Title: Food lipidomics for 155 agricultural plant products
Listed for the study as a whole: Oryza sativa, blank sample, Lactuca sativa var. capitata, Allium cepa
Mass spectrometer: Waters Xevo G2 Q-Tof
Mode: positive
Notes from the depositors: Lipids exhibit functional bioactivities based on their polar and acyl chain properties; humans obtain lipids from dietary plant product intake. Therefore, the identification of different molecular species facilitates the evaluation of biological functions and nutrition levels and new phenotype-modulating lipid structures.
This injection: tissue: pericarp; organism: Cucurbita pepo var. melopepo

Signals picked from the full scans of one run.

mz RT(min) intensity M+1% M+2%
217.110 10.19 5.0e2 - -
241.202 10.19 3.9e2 - -
427.378 10.19 3.1e2 - -
209.080 10.19 3.1e2 - -
690.535 10.19 3.1e2 - -
149.027 10.19 6.2e2 - -
338.340 10.19 5.5e2 - -
392.291 10.19 4.5e2 26 -
794.770 10.19 3.9e2 - -
893.549 10.19 3.2e2 64 -
812.778 10.20 1.2e3 - -
734.609 10.20 7.0e2 - -
950.815 10.20 5.9e2 - -
279.160 10.20 5.3e2 - -
139.124 10.20 3.2e2 - -
695.471 10.20 2.4e2 - -
171.153 10.20 3.3e2 - -
199.169 10.21 6.6e2 - -
711.488 10.21 5.5e2 - -
962.787 10.21 3.3e2 - -
772.730 10.22 9.7e2 - -
190.958 10.22 9.7e2 - -
207.150 10.22 4.0e2 - -
671.470 10.22 2.7e2 - -
951.846 10.22 9.1e2 - -
909.869 10.22 4.9e2 - -
713.499 10.22 3.4e2 - -
950.829 10.23 1.2e3 57 -
735.599 10.23 5.0e2 - -
761.622 10.23 4.2e2 - -
715.429 10.23 4.1e2 - -
171.144 10.23 3.5e2 - -
265.139 10.23 9.7e2 - -
908.875 10.23 4.1e2 - -
536.429 10.23 3.2e2 - -
952.868 10.23 2.4e2 - -
733.588 10.24 1.1e3 - -
1010.919 10.24 5.8e2 - -
961.794 10.24 3.0e2 - -
171.149 10.24 3.3e2 - -
